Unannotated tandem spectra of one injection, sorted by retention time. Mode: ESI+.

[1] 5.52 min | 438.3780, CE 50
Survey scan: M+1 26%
mass       Relative
=====================
89.0597    100
117.9052   40
233.1697   37
276.7946   36
347.9271   36

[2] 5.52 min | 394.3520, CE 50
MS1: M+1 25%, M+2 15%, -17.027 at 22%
mass       Relative
=====================
55.1156    58
60.1049    57
84.8624    52
104.2224   52
121.2748   59
170.9123   55
188.8607   57
392.5681   58
394.3491   100

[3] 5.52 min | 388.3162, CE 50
mass       Relative
=====================
52.8582    82
53.8413    83
54.2227    83
70.9810    80
71.9960    83
144.2276   100
175.4307   99
224.9494   84

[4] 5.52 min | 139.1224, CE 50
mass       Relative
=====================
44.0486    2
47.0531    9
74.0866    16
92.1101    100
139.1208   4

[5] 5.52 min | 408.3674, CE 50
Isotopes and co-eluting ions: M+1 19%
mass       Relative
=====================
87.9376    99
171.2223   99
193.5672   98
246.9965   100

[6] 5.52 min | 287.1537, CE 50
mass       Relative
=====================
81.0701    46
97.0052    57
108.9331   31
111.0210   35
129.8493   34
139.0994   30
177.0678   100
180.0804   99

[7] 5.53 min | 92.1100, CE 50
mass       Relative
=====================
44.0485    35
47.0531    86
61.0643    10
74.0866    76
92.1101    100

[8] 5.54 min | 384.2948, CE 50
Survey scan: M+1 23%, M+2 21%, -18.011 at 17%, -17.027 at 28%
mass       Relative
=====================
59.0491    85
106.8735   100
145.0958   100
159.0760   85
237.9700   94

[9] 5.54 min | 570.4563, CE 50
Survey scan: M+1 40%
mass       Relative
=====================
66.9290    97
218.1653   100
347.8599   100
419.7631   100

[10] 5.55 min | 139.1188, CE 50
mass       Relative
=====================
47.0531    9
74.0866    14
92.1101    100
139.1202   5

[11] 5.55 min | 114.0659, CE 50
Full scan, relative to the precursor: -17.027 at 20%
mass       Relative
=====================
44.0494    73
114.0658   100

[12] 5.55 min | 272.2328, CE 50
mass       Relative
=====================
59.9264    88
59.9617    100
184.8803   97
206.7917   89

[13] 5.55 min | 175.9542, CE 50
mass       Relative
=====================
48.7194    81
57.5772    100
59.5689    81
71.3906    86
123.3196   96
123.9266   87

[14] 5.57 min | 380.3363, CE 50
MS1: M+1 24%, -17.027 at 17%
mass       Relative
=====================
59.2692    96
60.9723    95
72.8817    99
94.4469    100
256.7295   99

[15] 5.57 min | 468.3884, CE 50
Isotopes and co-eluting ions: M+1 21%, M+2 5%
mass       Relative
=====================
64.9853    66
288.6790   100

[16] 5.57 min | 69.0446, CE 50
mass       Relative
=====================
40.0756    18
69.0448    100

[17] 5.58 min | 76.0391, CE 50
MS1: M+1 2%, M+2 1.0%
mass       Relative
=====================
52.2230    30
76.0393    100

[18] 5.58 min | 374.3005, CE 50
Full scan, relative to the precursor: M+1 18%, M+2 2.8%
mass       Relative
=====================
55.4903    73
82.7376    100
128.5779   66
200.7925   74
276.7096   70

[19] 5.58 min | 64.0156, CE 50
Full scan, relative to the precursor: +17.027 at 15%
mass       Relative
=====================
59.8995    100

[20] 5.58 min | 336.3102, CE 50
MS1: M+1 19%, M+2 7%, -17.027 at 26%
mass       Relative
=====================
59.1347    70
65.0378    70
191.3929   73
228.4327   100

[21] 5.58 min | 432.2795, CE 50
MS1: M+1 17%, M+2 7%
mass       Relative
=====================
59.9219    98
89.0596    92
91.3336    99
151.6116   85
167.3866   100
197.6407   93

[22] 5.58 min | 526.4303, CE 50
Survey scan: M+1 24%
mass       Relative
=====================
89.0597    100
97.6713    82
98.6340    74
101.9920   72
120.4104   81

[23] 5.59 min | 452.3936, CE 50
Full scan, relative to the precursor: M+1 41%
mass       Relative
=====================
55.0343    100
89.0597    82
249.0645   77
371.6660   84

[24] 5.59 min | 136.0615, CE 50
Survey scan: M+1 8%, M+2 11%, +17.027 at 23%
mass       Relative
=====================
54.0274    15
136.0620   100

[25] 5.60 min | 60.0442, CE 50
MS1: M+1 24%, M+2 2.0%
mass       Relative
=====================
42.0338    3
43.0178    35
60.0443    100

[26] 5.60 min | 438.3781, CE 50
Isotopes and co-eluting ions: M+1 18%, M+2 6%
mass       Relative
=====================
53.1452    93
57.9487    91
62.3059    94
81.0132    94
88.7347    100
261.7943   90

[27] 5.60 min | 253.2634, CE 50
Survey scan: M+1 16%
mass       Relative
=====================
55.6116    18
75.3755    20
103.4819   17
133.5975   20
155.9418   17
159.8121   21
219.3115   18
253.2641   100

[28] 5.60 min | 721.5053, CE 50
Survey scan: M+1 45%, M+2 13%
mass       Relative
=====================
236.9378   86
304.8569   85
343.3370   86
642.0490   100

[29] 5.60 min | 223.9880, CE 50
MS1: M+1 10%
mass       Relative
=====================
51.3690    99
92.1141    97
186.8661   100

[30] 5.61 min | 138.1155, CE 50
mass       Relative
=====================
73.0833    19
74.0862    11
91.1070    100
91.1134    24
92.1102    55
96.0970    9
97.1151    11

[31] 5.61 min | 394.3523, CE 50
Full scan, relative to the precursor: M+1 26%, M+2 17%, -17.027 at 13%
mass       Relative
=====================
200.2650   57
260.5032   57
262.7216   63
394.3481   100

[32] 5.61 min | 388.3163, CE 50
mass       Relative
=====================
57.3187    63
83.8445    63
89.0595    100
90.0887    52
104.6850   51
136.3780   56
228.4271   65

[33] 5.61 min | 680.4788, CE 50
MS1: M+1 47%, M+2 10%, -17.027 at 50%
mass       Relative
=====================
74.6241    84
236.4674   100

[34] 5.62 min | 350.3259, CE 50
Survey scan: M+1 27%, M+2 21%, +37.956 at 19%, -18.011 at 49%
mass       Relative
=====================
92.4451    86
100.2190   100
149.1851   88
297.0075   90

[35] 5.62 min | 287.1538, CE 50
mass       Relative
=====================
69.8813    21
97.0049    38
133.8645   25
177.0675   85
180.0797   100

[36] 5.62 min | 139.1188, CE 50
mass       Relative
=====================
44.0485    2
47.0531    8
74.0865    15
92.1100    100
139.1199   5

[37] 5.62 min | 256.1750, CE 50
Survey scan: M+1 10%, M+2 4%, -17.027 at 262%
mass       Relative
=====================
147.5672   100

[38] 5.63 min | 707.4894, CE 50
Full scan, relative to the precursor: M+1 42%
mass       Relative
=====================
98.5010    92
104.5680   91
144.0038   100
163.4364   98

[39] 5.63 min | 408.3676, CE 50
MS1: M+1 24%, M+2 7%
mass       Relative
=====================
68.6997    100
159.0271   80
179.5151   84

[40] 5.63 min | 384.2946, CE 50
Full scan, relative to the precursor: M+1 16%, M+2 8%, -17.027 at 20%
mass       Relative
=====================
52.3316    57
59.0491    100
71.1082    73
161.3201   61

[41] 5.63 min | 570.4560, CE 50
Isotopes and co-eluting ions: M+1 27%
mass       Relative
=====================
84.3309    81
85.6940    75
381.5109   90
451.9872   100
522.7377   97

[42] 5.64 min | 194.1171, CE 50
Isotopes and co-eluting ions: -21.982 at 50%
mass       Relative
=====================
47.9399    8
58.0652    36
107.0492   23
135.0437   100
194.1165   57

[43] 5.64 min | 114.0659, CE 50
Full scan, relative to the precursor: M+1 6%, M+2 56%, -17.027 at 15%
mass       Relative
=====================
44.0495    65
70.8772    15
70.8934    15
114.0658   100

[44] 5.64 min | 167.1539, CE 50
mass       Relative
=====================
51.3836    67
61.9297    56
77.6221    66
87.2088    53
106.4122   57
111.7163   51
120.1419   56
167.1542   100

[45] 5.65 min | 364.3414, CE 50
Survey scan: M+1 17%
mass       Relative
=====================
55.0878    83
59.5723    94
78.5986    90
81.1746    85
113.4901   84
151.4174   100
196.1225   88
223.4272   86

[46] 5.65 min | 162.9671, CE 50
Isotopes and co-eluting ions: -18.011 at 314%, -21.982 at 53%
mass       Relative
=====================
48.0001    100
48.1069    100
72.3463    85
106.3489   78
122.2354   82

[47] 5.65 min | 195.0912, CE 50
mass       Relative
=====================
45.0334    100
89.0597    32
91.0444    9
103.8980   9
195.0920   32

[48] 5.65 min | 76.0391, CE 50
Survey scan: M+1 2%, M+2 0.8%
mass       Relative
=====================
59.5489    32
76.0395    100

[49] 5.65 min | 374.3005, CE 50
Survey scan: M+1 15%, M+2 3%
mass       Relative
=====================
78.0339    100
147.1867   87
199.8544   94
345.8024   99

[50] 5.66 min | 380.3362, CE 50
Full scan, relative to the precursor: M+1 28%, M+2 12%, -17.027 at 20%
mass       Relative
=====================
53.0101    89
54.3902    87
59.1588    97
80.4984    89
92.1896    97
253.6621   100
264.0879   91

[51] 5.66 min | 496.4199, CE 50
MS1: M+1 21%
mass       Relative
=====================
60.9424    96
61.8855    94
210.2915   100

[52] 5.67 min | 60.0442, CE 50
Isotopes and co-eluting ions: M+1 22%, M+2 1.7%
mass       Relative
=====================
42.0336    1
43.0178    36
60.0443    100

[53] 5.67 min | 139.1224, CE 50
mass       Relative
=====================
44.0485    2
47.0531    11
74.0865    17
92.1101    100
139.1223   8

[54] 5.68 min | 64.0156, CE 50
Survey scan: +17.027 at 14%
mass       Relative
=====================
40.9415    100

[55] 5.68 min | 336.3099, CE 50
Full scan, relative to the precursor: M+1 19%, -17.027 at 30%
mass       Relative
=====================
71.3839    97
161.6020   100

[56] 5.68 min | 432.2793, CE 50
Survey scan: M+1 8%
mass       Relative
=====================
55.9588    85
76.9696    100
87.9962    85
89.0597    89

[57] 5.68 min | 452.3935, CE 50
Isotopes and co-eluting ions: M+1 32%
mass       Relative
=====================
61.5934    99
94.9352    100
153.4796   84

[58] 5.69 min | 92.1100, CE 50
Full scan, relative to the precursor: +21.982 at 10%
mass       Relative
=====================
44.0486    28
47.0532    67
66.9961    19
74.0868    47
82.9065    17
92.1103    100

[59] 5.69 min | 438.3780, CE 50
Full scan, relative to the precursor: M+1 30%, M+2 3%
mass       Relative
=====================
85.2295    86
89.0597    81
140.0963   92
187.6438   100
296.4548   78
347.7578   81

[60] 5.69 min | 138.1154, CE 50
mass       Relative
=====================
65.9190    36
81.0017    33
91.1069    100
92.1104    60
112.8600   31

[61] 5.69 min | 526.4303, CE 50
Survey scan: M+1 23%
mass       Relative
=====================
58.3432    58
60.1567    72
82.5416    74
89.0595    100
119.7452   66
159.5666   64
224.3446   92

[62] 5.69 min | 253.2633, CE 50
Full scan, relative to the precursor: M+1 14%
mass       Relative
=====================
169.8071   23
183.0649   20
194.9088   18
237.9406   19
253.2648   100

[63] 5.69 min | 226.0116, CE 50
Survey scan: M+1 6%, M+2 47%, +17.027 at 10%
mass       Relative
=====================
105.1390   86
114.9066   90
157.1415   100
198.1417   92

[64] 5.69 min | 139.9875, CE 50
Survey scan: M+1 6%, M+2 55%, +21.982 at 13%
mass       Relative
=====================
42.2040    36
42.3911    33
47.4469    35
53.8350    34
57.9347    48
75.5655    40
116.9720   100

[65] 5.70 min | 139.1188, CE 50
mass       Relative
=====================
44.0486    3
47.0532    8
74.0865    13
92.1101    100
121.0397   4
139.1224   14

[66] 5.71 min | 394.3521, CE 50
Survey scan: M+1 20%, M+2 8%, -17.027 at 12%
mass       Relative
=====================
54.2341    47
64.0296    45
72.4299    53
86.2768    44
96.6202    53
100.8213   44
104.8213   67
133.6624   46
152.2696   55
323.2567   88
394.3476   100

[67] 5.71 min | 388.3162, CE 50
mass       Relative
=====================
89.0599    100
93.9634    70
105.1182   77

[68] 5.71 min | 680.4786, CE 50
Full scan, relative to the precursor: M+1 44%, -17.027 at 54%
mass       Relative
=====================
125.0943   96
137.8829   97
145.0162   96
274.1589   85
408.0427   100

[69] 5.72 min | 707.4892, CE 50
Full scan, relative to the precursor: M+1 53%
mass       Relative
=====================
75.5881    73
123.4699   65
189.0822   64
267.4407   72
366.5203   100

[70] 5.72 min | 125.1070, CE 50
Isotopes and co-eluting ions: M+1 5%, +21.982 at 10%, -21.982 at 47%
mass       Relative
=====================
69.8779    14
74.0210    13
125.1075   100

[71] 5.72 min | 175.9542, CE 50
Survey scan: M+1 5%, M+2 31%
mass       Relative
=====================
42.0012    74
44.6874    72
46.2304    72
48.8876    70
59.6312    72
68.7741    72
89.2427    100

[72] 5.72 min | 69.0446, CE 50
mass       Relative
=====================
41.9226    16
50.9899    16
53.6450    16
53.6671    16
69.0445    100

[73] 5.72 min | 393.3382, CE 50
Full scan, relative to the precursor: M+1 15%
mass       Relative
=====================
50.9281    23
80.6449    19
85.9786    20
86.3518    20
88.4457    19
108.5398   19
144.5191   21
322.2525   100

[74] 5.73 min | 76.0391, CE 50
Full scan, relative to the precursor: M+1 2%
mass       Relative
=====================
58.0650    36
76.0394    100

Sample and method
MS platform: Thermo Orbitrap Exploris 240
Run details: run type: blank
Title: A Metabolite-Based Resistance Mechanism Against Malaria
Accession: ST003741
